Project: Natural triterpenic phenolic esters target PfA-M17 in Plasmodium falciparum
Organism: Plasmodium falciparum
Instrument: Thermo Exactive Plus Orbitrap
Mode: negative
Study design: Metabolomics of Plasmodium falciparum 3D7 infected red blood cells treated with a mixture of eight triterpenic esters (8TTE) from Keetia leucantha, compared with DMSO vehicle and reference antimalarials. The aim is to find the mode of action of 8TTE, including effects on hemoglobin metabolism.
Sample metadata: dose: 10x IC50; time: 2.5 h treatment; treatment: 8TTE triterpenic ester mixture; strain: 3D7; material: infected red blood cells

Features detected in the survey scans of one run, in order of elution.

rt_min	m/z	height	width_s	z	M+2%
17.97	486.318	5.5e5	6	1	-
17.98	384.238	1.4e6	4	1	-
17.98	555.437	7.3e5	6	1	-
17.98	500.333	6.8e5	7	1	-
17.98	360.238	6.3e5	7	1	-
17.98	453.442	6.3e5	6	1	-
17.99	289.212	3.9e6	7	1	-
17.99	542.453	2.6e6	6	1	5
17.99	395.291	2.3e6	7	1	-
17.99	653.557	1.1e6	6	1	-
17.99	252.196	5.6e5	6	-	-
17.99	357.275	5.4e5	6	-	-
18.01	428.312	4.9e6	7	1	4
18.01	466.291	2.5e6	4	1	-
18.02	317.207	5.3e6	6	1	-
18.02	485.323	3.0e6	4	1	-
18.02	257.187	2.1e6	7	1	-
18.02	508.411	1.5e6	6	1	-
18.02	543.437	1.5e6	7	1	-
18.02	318.191	1.3e6	7	1	-
18.02	492.416	1.1e6	6	1	-
18.02	511.338	1.0e6	5	1	-
18.02	340.249	7.1e5	7	1	-
18.03	312.181	4.7e6	6	1	-
18.03	553.458	2.8e6	5	1	-
18.03	527.442	2.6e6	5	1	-
18.04	268.191	4.8e6	5	1	-
18.04	356.244	3.8e6	6	1	-
18.04	328.212	3.4e6	6	1	-
18.04	466.328	2.1e6	4	1	-
18.04	485.359	1.8e6	4	1	-
18.04	511.374	1.1e6	4	1	-
18.04	278.153	5.3e5	5	-	-
18.04	447.297	7.8e5	5	1	-
18.04	457.400	5.5e5	11	1	-
18.05	565.457	2.0e6	4	1	-
18.05	523.374	7.1e5	3	-	-
18.05	582.411	7.1e5	4	1	-
18.05	601.442	6.9e5	4	1	-
18.05	409.306	6.7e5	7	1	-
18.05	388.270	6.3e5	4	-	-
18.06	316.212	5.2e6	6	1	-
18.06	274.166	1.6e6	25	1	-
18.06	264.137	1.6e6	4	1	24
18.06	457.328	1.3e6	15	1	-
18.06	529.385	9.1e5	4	1	-
18.06	326.197	8.4e5	8	1	-
18.06	524.369	7.2e5	33	1	-
18.06	284.151	7.1e5	6	-	-
18.06	452.312	7.0e5	4	-	-
18.06	275.186	6.5e5	5	-	-
18.06	441.297	6.2e5	31	1	-
18.06	331.223	5.5e5	15	-	-
18.09	495.343	3.3e6	5	1	-
18.09	527.369	1.3e6	6	1	-
18.09	434.302	1.3e6	7	1	-
18.10	439.317	3.2e6	4	1	-
18.10	310.165	1.1e6	6	1	-
18.10	483.307	1.0e6	10	1	-
18.10	331.172	7.9e5	11	-	-
18.10	459.307	7.9e5	16	1	-
18.10	301.176	7.8e5	5	1	-
18.10	585.411	5.3e5	4	1	-
18.11	525.354	3.4e6	8	1	-
18.11	469.291	2.0e6	8	1	-
18.11	284.224	1.7e6	7	-	-
18.11	262.121	9.0e5	8	1	31
18.11	522.354	7.2e5	7	1	-
18.11	497.322	7.0e5	8	1	-
18.11	400.233	6.8e5	10	1	-
18.11	556.359	6.3e5	10	1	-
18.11	454.283	6.1e5	4	-	-
18.12	499.302	2.5e6	8	1	-
18.12	308.147	1.7e6	7	1	-
18.12	424.090	1.3e6	9	-	-
18.12	465.295	8.7e5	5	1	-
18.12	365.244	7.0e5	6	1	-
18.12	324.121	5.5e5	6	-	-
18.13	475.278	4.3e6	6	1	4
18.14	480.343	9.9e5	6	1	-
18.14	485.286	6.6e5	6	1	-
18.14	413.352	6.0e5	6	-	-
18.14	538.349	5.8e5	7	-	-
18.15	511.411	5.0e6	7	1	5
18.15	467.311	5.0e6	6	1	4
18.15	473.322	3.1e6	15	1	-
18.15	253.192	1.6e6	7	1	-
18.15	454.327	8.1e5	8	1	-
18.16	300.181	3.0e6	7	1	-
18.16	287.197	2.2e6	7	1	-
18.16	540.364	1.8e6	9	1	-
18.16	596.463	7.5e5	7	1	-
18.16	539.333	7.0e5	15	-	-
18.16	346.187	6.2e5	5	-	-
18.16	491.348	6.1e5	6	-	-
18.16	512.442	5.3e5	6	1	-
18.17	261.170	1.0e6	7	1	-
18.17	525.426	5.2e5	6	-	-
18.18	569.525	3.0e6	5	1	8
18.18	256.228	9.2e5	6	-	-
18.18	471.307	3.1e6	6	1	-
18.18	345.280	2.7e6	7	1	75
18.18	484.338	1.9e6	10	1	-
18.18	332.169	1.9e6	10	-	-
18.18	443.312	1.5e6	6	1	-
18.18	369.312	8.4e5	11	1	-
18.18	285.258	7.0e5	4	-	-
18.19	529.349	4.1e6	6	1	6
18.19	523.338	3.3e6	7	1	5
18.19	284.267	1.8e6	6	-	-
18.19	470.323	1.6e6	10	1	-
18.19	493.364	6.6e5	5	1	-
18.19	542.453	6.6e5	5	-	-
18.19	555.328	6.4e5	6	1	-
18.19	326.214	5.6e5	6	-	-
18.19	366.262	5.6e5	12	-	-
18.20	317.207	4.3e6	6	1	-
18.20	362.218	1.0e6	6	1	-
18.20	443.385	8.1e5	12	1	-
18.20	438.286	5.6e5	4	-	-
18.20	512.370	5.5e5	12	1	-
18.20	587.463	5.3e5	4	-	-
18.21	282.244	1.5e6	6	1	-
18.21	386.327	1.0e6	7	1	-
18.21	359.291	8.7e5	8	-	-
18.21	509.432	6.0e5	4	1	-
18.22	471.343	3.1e6	6	1	-
18.22	527.442	1.5e6	8	-	-
18.22	303.192	1.4e6	6	-	-
18.22	593.380	1.3e6	4	1	-
18.22	304.193	9.8e5	5	1	-
18.22	457.401	9.5e5	8	1	-
18.22	453.442	5.5e5	10	1	-
18.23	284.187	3.6e6	9	1	-
18.23	255.171	2.2e6	7	1	-
18.24	411.322	6.2e5	8	1	-
18.24	409.270	5.2e5	6	-	-
18.26	457.364	1.5e6	4	1	-
18.26	485.359	1.4e6	5	1	-
18.27	497.359	1.1e6	13	1	-
18.28	441.333	4.5e6	4	1	-
18.28	499.448	1.3e6	6	1	-
18.28	513.354	8.0e5	28	-	-
18.29	304.176	4.9e6	6	1	4
18.29	453.333	2.5e6	5	1	-
18.29	529.421	7.4e5	10	1	-
18.29	337.286	7.2e5	7	-	-
18.29	342.301	6.0e5	6	-	-
18.29	315.192	5.9e5	9	-	-
18.30	468.344	1.7e6	7	1	-
18.30	368.316	1.6e6	4	1	-
18.30	425.338	1.3e6	6	1	-
18.30	328.285	1.2e6	6	1	-
18.30	285.181	1.2e6	6	-	-
18.30	270.177	9.1e5	5	-	-
18.30	283.155	7.4e5	12	-	-
18.30	270.202	6.6e5	3	-	-
18.31	442.317	9.7e5	4	1	-
18.31	279.207	9.1e5	7	-	-
18.31	506.359	8.4e5	6	1	-
18.31	481.364	6.6e5	6	1	-
18.32	284.223	3.1e6	7	1	-
18.32	301.212	2.0e6	18	1	-
18.32	421.307	1.9e6	5	1	-
18.32	284.150	1.5e6	10	1	-
18.32	286.238	1.5e6	7	1	-
18.32	294.170	1.3e6	6	1	-
18.32	454.281	1.2e6	5	1	-
18.32	353.280	7.4e5	7	-	-
18.32	481.401	7.0e5	6	1	-
18.32	338.233	6.4e5	6	-	-
18.33	298.166	5.3e6	5	1	-
18.33	468.307	4.1e6	4	1	24
18.33	256.155	4.0e6	7	1	-
18.33	469.292	1.9e6	4	1	-
18.33	456.296	1.4e6	10	1	-
18.33	412.270	1.3e6	3	1	-
18.33	332.223	1.2e6	4	1	-
18.33	526.422	9.5e5	4	1	-
18.33	452.313	9.2e5	6	1	-
18.33	474.307	6.3e5	6	-	-
18.33	564.437	6.1e5	12	1	-
18.33	327.265	5.7e5	5	-	-
18.33	438.286	1.2e6	5	1	-
18.33	536.370	1.2e6	6	1	-
18.33	315.265	9.6e5	7	1	-
18.33	537.354	7.1e5	8	1	-
18.33	277.132	6.3e5	4	-	-
18.33	530.333	5.7e5	4	-	-
18.33	455.349	5.6e5	11	-	-
18.34	483.343	7.2e5	17	-	-
18.35	482.323	1.9e6	3	1	-
18.35	251.176	1.7e6	6	1	-
18.35	260.150	1.2e6	10	-	-
18.36	451.317	5.4e6	4	1	-
18.36	397.307	3.1e6	10	1	-
18.36	487.338	8.8e5	6	1	-
18.36	468.116	8.4e5	7	2	-
18.36	550.386	7.7e5	4	-	-
18.36	293.187	7.1e5	6	-	-
18.36	493.328	6.6e5	19	-	-
18.36	482.359	5.5e5	6	-	-
18.37	266.140	3.1e6	5	1	-
18.37	311.197	2.9e6	6	1	-
18.37	543.364	1.0e6	8	1	-
18.37	346.185	5.4e5	4	-	-
18.38	401.338	8.0e5	13	1	-
18.38	440.301	7.9e5	6	1	-
18.38	459.296	6.6e5	3	-	-
18.38	329.208	6.5e5	16	-	-
18.39	352.249	1.5e6	6	1	-
18.39	937.239	7.6e5	7	1	-
18.40	437.302	4.9e6	10	1	4
18.40	467.312	3.2e6	6	1	-
18.40	395.291	2.5e6	11	-	-
18.40	481.328	1.6e6	10	1	-
18.40	296.223	1.5e6	6	1	-
18.40	509.322	1.0e6	6	1	-
18.41	528.353	3.2e6	4	1	-
18.41	556.359	5.9e5	6	1	-
18.42	344.244	2.5e6	14	1	-
18.42	612.422	7.1e5	6	1	-
18.42	475.278	5.6e5	5	-	-
18.42	628.417	5.4e5	4	-	-
18.43	523.338	3.1e6	5	1	-
18.43	396.294	6.3e5	10	-	-
18.44	334.179	1.8e6	5	1	31
18.44	541.385	1.5e6	4	1	-
18.44	595.396	1.5e6	4	1	-
18.44	567.401	7.8e5	5	1	-
18.44	553.385	7.8e5	6	1	-
18.44	404.226	7.7e5	6	-	-
18.44	298.211	6.8e5	6	-	-
18.45	527.369	1.6e6	8	1	-
18.45	557.380	1.4e6	4	1	-
18.45	368.244	1.0e6	5	1	-
18.45	298.195	9.0e5	3	-	-
18.45	298.193	8.4e5	5	-	-
18.45	598.442	7.5e5	6	1	-
18.45	545.380	5.2e5	8	1	-
18.46	428.312	1.8e6	12	1	-
18.46	262.121	6.3e5	6	-	-
18.47	314.197	5.0e6	13	1	-
18.47	495.307	7.2e5	6	1	-
18.47	332.207	5.2e5	33	-	-
18.47	270.243	1.9e6	24	-	-
18.47	526.385	1.3e6	8	1	-
18.47	335.210	6.7e5	6	-	-
18.48	469.364	8.7e5	12	1	-
18.48	360.292	7.9e5	5	1	-
18.50	294.243	8.5e5	7	1	-
18.50	601.406	5.8e5	8	1	-
18.50	250.181	5.6e5	11	-	-
18.51	318.191	7.6e5	5	-	-
18.51	530.352	6.4e5	5	-	-
18.51	382.307	6.2e5	6	-	-
18.53	319.215	7.4e5	6	-	-
18.54	356.207	5.4e6	6	1	-
18.54	510.390	1.7e6	8	1	-
18.54	345.239	1.2e6	15	-	-
18.54	285.181	1.1e6	6	-	-
18.54	331.239	6.0e5	5	1	-
18.55	581.416	2.1e6	6	1	-
18.55	425.338	1.6e6	6	1	-
18.55	512.369	5.4e5	13	-	-
18.56	284.150	2.2e6	5	1	-
18.56	438.285	1.0e6	5	1	-
18.56	583.468	8.8e5	7	1	-
18.56	444.296	8.5e5	8	1	-
18.57	318.183	4.5e6	5	1	31
18.57	573.407	4.1e6	4	1	5
18.57	370.259	3.3e6	6	1	-
18.57	511.374	3.2e6	6	1	-
18.57	567.473	3.0e6	6	1	-
18.57	565.421	2.1e6	4	1	-
18.57	525.390	1.9e6	5	1	-
18.57	539.369	1.8e6	6	1	-
18.57	572.410	1.0e6	5	-	-
18.57	442.317	8.3e5	6	1	-
18.57	253.168	7.3e5	4	-	-
18.57	386.254	6.7e5	12	1	-
18.57	498.343	5.6e5	6	-	-
18.57	410.291	5.3e5	6	-	-
18.58	629.269	3.0e6	7	2	-
18.58	567.437	2.5e6	4	1	-
18.58	330.192	2.2e6	10	1	-
18.58	510.343	7.7e5	6	-	-
18.59	369.312	8.9e5	10	1	-
18.60	331.223	6.6e5	24	-	-
18.60	481.400	6.1e5	6	1	-
18.61	266.176	3.6e6	9	1	-
18.61	523.374	3.0e6	5	1	-
18.61	252.160	1.9e6	26	-	-
18.61	346.240	1.4e6	8	-	-
18.61	492.333	1.3e6	7	1	-
18.61	470.396	5.3e5	10	-	-
18.62	328.176	1.5e6	14	-	-
18.62	655.489	8.2e5	4	1	-
18.63	362.218	2.1e6	12	1	-
18.64	529.349	2.1e6	6	-	-
18.64	269.187	1.6e6	6	1	-
18.64	376.233	1.3e6	6	1	-
18.64	566.453	1.0e6	10	1	-
18.64	352.189	9.0e5	6	-	-
18.64	353.048	8.8e5	4	-	-
18.64	338.174	8.0e5	6	-	-
18.65	306.134	3.3e6	4	1	-
18.65	299.197	1.2e6	7	-	-
18.65	291.171	1.2e6	5	-	-
18.65	526.338	6.7e5	4	-	-
18.65	512.322	6.6e5	4	-	-
18.65	491.723	6.0e5	4	2	-
18.65	522.354	6.0e5	11	-	-
18.65	587.463	5.3e5	5	-	-
18.66	284.186	4.9e6	10	1	-
18.66	451.354	2.1e6	10	1	-
18.66	267.160	1.7e6	6	1	-
18.66	441.333	1.3e6	4	1	-
18.66	264.160	1.1e6	5	-	-
18.66	280.155	8.3e5	7	-	-
18.66	422.291	7.8e5	4	-	-
18.66	290.178	6.3e5	4	-	-
18.66	497.396	6.0e5	6	-	-
18.67	346.276	4.1e6	7	1	-
18.67	294.207	2.0e6	4	1	12
18.67	497.432	1.8e6	4	1	-
18.67	439.317	1.3e6	5	1	-
18.67	305.187	1.3e6	6	-	-
18.67	413.302	1.1e6	5	1	-
18.67	345.280	8.8e5	7	-	-
18.67	309.181	7.1e5	4	-	-
18.68	328.285	5.1e6	4	1	-
18.68	456.296	2.4e6	4	1	-
18.68	475.338	1.4e6	4	1	-
18.68	350.233	9.9e5	4	-	-
18.68	531.401	9.7e5	4	-	-
18.68	310.166	6.8e5	24	-	-
18.68	302.160	6.7e5	4	-	-
18.68	589.479	6.6e5	3	-	-
18.68	287.205	6.0e5	5	-	-
18.68	545.380	5.3e5	8	-	-
18.69	282.147	4.2e6	4	1	31
18.69	310.202	3.0e6	5	1	-
18.69	531.437	3.0e6	4	1	-
18.69	388.270	1.4e6	5	1	-
18.69	292.155	8.0e5	6	-	-
18.69	434.312	6.0e5	3	-	-
18.69	268.228	5.4e5	6	-	-
18.69	314.161	5.3e5	4	-	-
18.70	334.223	3.1e6	6	1	-
18.70	474.354	8.9e5	4	-	-
18.70	251.176	6.1e5	6	-	-
18.71	253.144	2.0e6	4	1	-
18.71	325.213	1.4e6	11	1	-
18.71	453.333	9.4e5	6	1	-
18.71	524.378	8.1e5	4	-	-
18.71	515.369	7.4e5	6	-	-
18.71	556.396	6.4e5	6	-	-
18.71	545.453	6.1e5	6	-	-
18.72	467.312	2.3e6	5	1	-
18.72	470.323	2.1e6	4	1	-
18.72	304.176	1.7e6	7	-	-
18.72	521.359	1.1e6	7	1	-
18.72	541.385	1.0e6	8	-	-
18.72	294.218	1.0e6	6	-	-
18.72	484.339	8.7e5	7	1	-
18.72	269.195	8.5e5	8	-	-
18.72	536.370	6.7e5	9	1	-
18.72	279.160	6.0e5	7	-	-
18.72	470.331	6.0e5	6	-	-
18.73	481.328	4.9e6	3	1	-
18.73	357.275	2.5e6	6	1	-
18.73	580.468	1.7e6	6	1	-
18.73	346.184	1.0e6	6	-	-
18.73	464.312	8.3e5	4	-	-
18.74	537.354	5.2e6	5	1	-
18.74	557.380	1.9e6	6	1	-
18.74	551.370	8.3e5	8	1	-
18.75	519.343	2.8e6	4	1	-
18.75	358.204	1.5e6	10	1	-
18.75	579.401	1.2e6	8	1	-
18.75	303.192	6.9e5	11	-	-
18.75	254.212	5.8e5	6	-	-
18.75	578.453	5.2e5	6	-	-
18.75	321.218	5.2e5	8	-	-
18.76	346.223	4.5e6	7	1	-
18.76	498.354	1.2e6	5	1	-
18.76	341.208	9.5e5	7	-	-
18.76	290.197	8.4e5	7	-	-
18.76	594.411	6.5e5	6	1	-
18.76	599.391	5.8e5	7	-	-
18.76	390.286	5.7e5	4	-	-
18.76	555.364	5.3e5	9	-	-
18.76	257.187	3.0e6	6	1	-
18.76	575.369	2.6e6	4	1	-
18.76	330.228	2.4e6	7	1	-
18.76	554.380	2.1e6	6	1	-
18.76	297.170	1.9e6	6	1	-
18.76	613.406	1.8e6	4	1	-
18.76	402.211	1.6e6	6	1	-
